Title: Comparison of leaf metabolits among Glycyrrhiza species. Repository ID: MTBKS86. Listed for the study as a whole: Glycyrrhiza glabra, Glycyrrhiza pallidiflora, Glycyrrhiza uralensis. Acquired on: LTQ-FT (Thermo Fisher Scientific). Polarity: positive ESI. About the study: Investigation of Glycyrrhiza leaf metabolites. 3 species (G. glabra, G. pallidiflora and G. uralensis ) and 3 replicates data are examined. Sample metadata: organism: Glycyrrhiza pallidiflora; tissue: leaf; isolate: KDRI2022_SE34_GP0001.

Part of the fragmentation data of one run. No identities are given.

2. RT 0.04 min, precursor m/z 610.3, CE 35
mz_array = { 448.2,397.2,449.2,398.2,436.1,577.3,195.1,578.3,365.2,368.2,236.1,437.2,366.2,592.3,369.2,434.3,174.2,224.1 };
intensity_array = { 999,778,452,322,154,134,131,125,110,100,67,58,58,44,29,28,27,22 };

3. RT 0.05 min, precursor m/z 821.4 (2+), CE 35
mz_array = { 812.7,682.6,739.1,668.5,804.3,1226.5,805.0,1169.5,1133.5,1246.6,813.6,725.0,733.7,1227.5,799.2,478.2,1247.7,648.4 };
intensity_array = { 999,755,436,420,374,308,300,271,232,227,226,212,210,189,183,169,160,158 };

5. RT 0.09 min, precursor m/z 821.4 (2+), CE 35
mz_array = { 812.7,682.5,804.2,1226.5,1169.6,1246.6,738.8,668.3,1133.5,1227.5,676.9,478.3,725.0,669.0,799.2,813.6,1247.7,733.6 };
intensity_array = { 999,621,508,461,371,336,318,299,265,265,261,260,254,242,226,225,203,191 };

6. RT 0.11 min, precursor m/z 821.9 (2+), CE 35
mz_array = { 812.7,682.6,804.6,668.5,739.1,1226.5,1133.5,1246.6,799.2,1169.5,813.6,733.7,677.1,690.8,1170.5,1227.6,1134.5,1247.7 };
intensity_array = { 999,738,606,478,393,360,342,293,271,263,260,249,227,210,203,195,193,184 };

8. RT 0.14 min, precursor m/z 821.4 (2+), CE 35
mz_array = { 812.8,668.4,804.3,682.5,1226.5,1246.6,1133.6,1169.4,799.1,691.1,738.8,677.0,725.2,1227.6,1247.6,701.8,478.2,1170.6 };
intensity_array = { 999,764,721,719,519,485,379,347,331,293,288,255,242,217,209,205,201,200 };

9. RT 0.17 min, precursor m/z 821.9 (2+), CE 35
mz_array = { 813.1,682.5,668.5,812.4,804.2,804.9,1226.6,1246.6,738.8,724.9,733.7,1227.5,799.1,1169.4,1247.6,1133.5,478.4,648.4 };
intensity_array = { 999,962,619,544,503,493,436,411,370,357,355,318,318,315,289,286,241,233 };

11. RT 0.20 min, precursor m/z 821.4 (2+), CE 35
mz_array = { 812.7,682.4,668.5,804.2,1226.5,1169.6,1246.6,1133.5,738.8,799.2,691.1,1227.6,478.2,733.4,1134.5,725.0,1247.6,962.5 };
intensity_array = { 999,941,699,642,558,424,347,336,325,325,288,269,261,252,244,239,235,167 };

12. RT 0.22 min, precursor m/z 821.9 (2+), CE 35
mz_array = { 812.7,804.7,668.5,682.2,683.0,1226.6,1246.7,1169.4,813.5,733.6,690.9,799.1,739.5,478.4,738.8,1227.6,677.1,1133.5 };
intensity_array = { 999,634,571,501,415,366,327,323,304,298,250,247,243,235,223,221,221,202 };

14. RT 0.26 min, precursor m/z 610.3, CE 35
mz_array = { 448.2,397.2,449.2,398.2,578.3,436.1,195.1,577.3,368.2,365.2,366.3,236.2,437.3,369.3,592.3,196.2,434.2,224.2 };
intensity_array = { 999,724,622,440,152,144,139,137,92,88,84,75,74,55,44,35,29,27 };

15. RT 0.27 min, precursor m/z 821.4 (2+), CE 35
mz_array = { 812.7,682.2,668.6,1226.5,804.7,739.0,1169.5,1246.7,799.2,1133.5,677.2,682.9,1227.5,691.1,724.9,478.3,1247.6,733.7 };
intensity_array = { 999,679,629,559,529,480,401,378,354,345,311,294,289,235,225,222,200,199 };

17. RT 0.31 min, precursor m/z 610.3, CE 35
mz_array = { 448.2,397.2,449.2,398.3,577.3,195.1,578.3,436.2,365.3,368.2,366.2,236.2,437.2,369.2,592.3,196.2,224.3,174.1 };
intensity_array = { 999,791,583,458,157,141,138,132,107,90,82,80,71,43,37,34,29,29 };

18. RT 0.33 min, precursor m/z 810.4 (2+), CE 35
mz_array = { 736.5,680.0,1164.5,666.0,788.1,722.4,1065.4,1221.5,1165.5,727.7,994.5,793.4,723.1,1222.7,792.7,1066.6,308.3,1358.6 };
intensity_array = { 999,559,218,174,165,116,105,94,86,64,61,51,38,35,31,31,29,21 };
